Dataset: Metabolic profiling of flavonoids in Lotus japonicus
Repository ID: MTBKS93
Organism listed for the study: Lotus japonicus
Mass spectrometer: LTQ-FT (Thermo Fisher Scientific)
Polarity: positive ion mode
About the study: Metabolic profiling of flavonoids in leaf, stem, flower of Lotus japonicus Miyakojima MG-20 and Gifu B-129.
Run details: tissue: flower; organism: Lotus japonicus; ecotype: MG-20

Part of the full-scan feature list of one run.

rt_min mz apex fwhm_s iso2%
36.22 266.2323 2.8e4 3 -
36.24 260.1126 1.7e4 5 -
36.25 570.3253 2.4e4 3 -
36.25 617.2491 2.3e4 4 -
36.25 271.1878 2.6e4 17 -
36.27 378.0350 6.2e4 19 -
36.28 376.0379 6.5e4 10 -
36.33 1120.7281 3.1e4 163 -
36.33 675.1892 2.6e4 7 -
36.33 1019.2659 2.2e4 8 -
36.34 379.0360 4.2e4 3 -
36.35 327.1073 1.1e5 10 -
36.35 249.2059 3.5e4 7 -
36.35 266.2324 2.8e4 10 -
36.35 344.1338 2.7e4 8 -
36.35 349.0892 2.1e4 9 -
36.36 562.8430 1.8e4 23 -
36.36 707.1273 1.6e4 8 -
36.39 1139.6092 5.2e4 3 -
36.39 509.1315 2.2e4 6 -
36.44 271.1878 2.6e4 7 -
36.45 1140.6059 2.7e4 3 -
36.48 609.2706 1.1e5 4 -
36.48 250.2088 3.2e4 5 -
36.49 989.2190 4.7e4 6 -
36.49 761.1396 4.0e4 5 -
36.49 505.6015 2.9e4 6 -
36.49 333.0603 2.9e4 4 -
36.49 1043.1383 2.3e4 4 -
36.49 514.0871 2.1e4 5 -
36.49 1051.1329 2.0e4 5 -
36.49 1008.6942 1.8e4 5 -
36.49 1027.1763 1.6e4 6 -
36.50 814.9877 8.3e4 7 -
36.50 803.1684 3.9e4 5 -
36.50 249.2059 3.8e4 5 -
36.50 1103.3867 3.6e4 6 -
36.50 533.0691 2.2e4 8 -
36.52 1127.1960 4.1e4 7 -
36.52 1135.1910 2.8e4 6 46
36.52 845.1973 2.1e4 8 -
36.53 1073.2768 7.3e4 10 -
36.53 333.0603 3.2e4 4 -
36.53 271.1878 2.4e4 10 -
36.53 1097.2654 1.9e4 11 -
36.55 1134.7810 2.0e4 4 -
36.56 1125.6475 1.2e5 2 -
36.56 290.0871 8.7e4 5 -
36.56 641.1713 8.5e4 9 -
36.56 1074.2801 3.9e4 8 -
36.56 249.2059 3.6e4 6 -
36.56 380.0320 2.3e4 14 -
36.59 290.0862 1.1e5 8 -
36.59 260.1126 2.0e4 4 -
36.59 266.2325 1.9e4 4 -
36.59 579.1356 1.8e4 4 -
36.60 1140.6170 2.0e4 4 -
36.61 871.2867 5.4e4 11 -
36.61 362.6134 3.0e4 6 -
36.61 579.1975 2.3e4 15 -
36.61 216.5560 1.6e4 10 -
36.62 1017.3447 1.8e4 8 -
36.63 1102.6611 4.7e4 3 -
36.64 1158.3379 5.9e4 13 -
36.64 1303.3908 2.0e4 9 -
36.66 376.0380 8.4e4 23 -
36.66 362.6151 2.5e4 7 -
36.66 1101.6548 2.0e4 6 -
36.67 872.2900 2.8e4 9 -
36.67 380.0321 2.6e4 7 -
36.69 1157.3346 9.6e4 13 -
36.69 249.2059 4.0e4 12 -
36.69 1176.8105 3.7e4 8 -
36.69 1159.3412 2.4e4 15 -
36.69 1177.3113 2.3e4 11 -
36.69 1211.2532 2.2e4 9 -
36.69 602.1560 2.2e4 13 -
36.69 617.1266 1.9e4 11 -
36.70 810.3973 4.6e4 4 -
36.70 480.9820 4.3e4 3 -
36.70 482.9842 2.1e4 4 -
36.70 887.2259 3.4e4 9 -
36.70 271.1878 2.3e4 6 -
36.70 1465.8918 2.1e4 6 -
36.72 1176.3077 3.1e4 8 -
36.72 1195.2896 2.0e4 11 -
36.72 260.1128 1.8e4 7 -
36.73 601.1529 6.1e4 15 -
36.75 266.2325 2.5e4 13 -
36.75 562.3331 1.7e4 8 -
36.76 1095.2590 1.1e5 11 21
36.76 845.1974 3.5e4 8 -
36.76 1134.2793 2.3e4 6 -
36.77 277.1414 2.4e4 4 -
36.77 611.2846 2.3e4 3 -
36.79 1136.1916 1.9e4 7 -
36.79 1073.2766 6.9e4 8 -
36.79 1127.1953 4.5e4 9 -
36.79 497.1190 3.6e4 9 -
36.79 271.1879 3.0e4 7 -
36.79 1050.2212 2.5e4 8 -
36.79 815.9918 2.1e4 18 -
36.79 1092.2502 1.9e4 7 -
36.80 1103.3877 4.6e4 11 -
36.81 376.0380 6.3e4 8 -
36.81 812.9899 3.7e4 15 -
36.81 1135.1904 3.0e4 9 -
36.81 550.8487 1.9e4 42 -
36.81 1137.1870 1.8e4 7 61
36.83 816.9849 7.1e4 17 68
36.83 803.1682 4.1e4 9 -
36.83 533.0694 2.3e4 7 -
36.83 1297.7768 1.8e4 9 -
36.84 818.9548 5.5e4 5 -
36.84 1057.9667 1.7e4 6 -
36.84 517.0952 9.3e4 14 -
36.84 989.2186 2.9e4 9 -
36.84 1008.1926 2.8e4 7 -
36.84 514.0868 2.1e4 9 -
36.84 1104.3895 2.1e4 11 -
36.84 1027.1748 2.1e4 9 -
36.84 1104.7050 1.7e4 26 -
36.85 1125.6465 1.0e5 3 -
36.85 1051.2216 2.1e4 4 -
36.86 505.6015 2.8e4 8 -
36.86 1051.1327 2.1e4 8 -
36.86 949.2608 2.0e4 8 -
36.87 734.2777 1.6e4 4 -
36.87 761.1397 4.0e4 8 -
36.87 1043.1375 2.4e4 10 -
36.87 1297.2750 2.1e4 7 -
36.88 380.0304 5.9e4 3 -
36.90 818.9992 4.0e4 3 -
36.90 819.9851 1.9e4 15 -
36.92 266.2324 3.2e4 4 -
36.92 260.1127 1.8e4 6 -
36.93 376.0379 5.7e4 7 -
36.93 271.1878 2.9e4 6 -
36.93 497.1207 1.8e4 6 -
36.96 814.9609 2.1e4 3 -
36.97 609.1812 5.6e4 8 -
36.98 266.2324 2.9e4 5 -
36.98 271.1878 2.8e4 8 -
36.98 611.2334 1.7e4 10 -
37.03 265.1432 1.6e4 6 -
37.04 207.1610 6.1e4 4 -
37.04 450.1817 3.0e4 8 -
37.04 377.0420 2.5e4 7 -
37.04 444.2227 3.3e4 10 -
37.04 266.2323 2.6e4 3 -
37.05 810.3891 8.7e4 3 -
37.06 562.3337 1.9e4 21 -
37.11 271.1877 2.6e4 3 -
37.11 811.9190 2.1e4 31 -
37.12 376.0379 7.2e4 13 -
37.12 260.1127 1.9e4 13 -
37.17 561.8317 2.8e4 52 -
37.17 550.8481 1.7e4 17 -
37.20 249.2058 3.6e4 11 -
37.20 266.2324 2.6e4 7 -
37.23 562.3337 1.8e4 18 -
37.25 1140.6539 4.4e4 43 -
37.28 266.2323 2.6e4 4 -
37.31 378.0349 6.4e4 10 -
37.31 721.2151 2.3e4 5 -
37.33 761.2260 7.0e4 7 -
37.33 249.2059 3.3e4 7 -
37.34 589.1907 2.1e4 8 -
37.35 1179.5285 2.4e4 4 -
37.36 1225.3216 4.3e4 6 -
37.36 360.6174 2.3e4 9 -
37.37 1203.3403 2.7e4 6 -
37.39 816.9849 7.3e4 39 -
37.39 266.2324 2.5e4 4 -
37.39 815.9914 2.5e4 11 -
37.40 716.1239 7.6e4 21 -
37.40 812.9902 3.3e4 9 -
37.40 354.1754 1.8e4 5 -
37.40 597.1561 1.7e4 6 -
37.41 250.2105 4.6e4 4 -
37.42 983.1169 1.0e5 35 -
37.42 814.9879 8.9e4 8 -
37.42 991.1112 5.8e4 35 -
37.42 967.1539 3.5e4 32 -
37.42 475.5906 3.5e4 14 -
37.42 550.8486 1.9e4 63 -
37.43 948.1714 6.7e4 33 -
37.43 233.0528 5.9e4 5 -
37.43 717.1272 2.4e4 7 -
37.43 271.1879 2.3e4 5 -
37.45 667.2972 6.7e4 10 -
37.45 465.1133 4.6e4 19 -
37.45 952.1527 1.7e4 9 -
37.48 232.5546 1.6e4 18 -
37.50 376.0380 8.6e4 19 98
37.50 627.1553 4.0e4 11 -
37.50 249.2058 3.8e4 6 -
37.50 266.2325 2.1e4 6 -
37.50 475.5847 1.7e4 24 -
37.51 235.1804 1.9e4 6 -
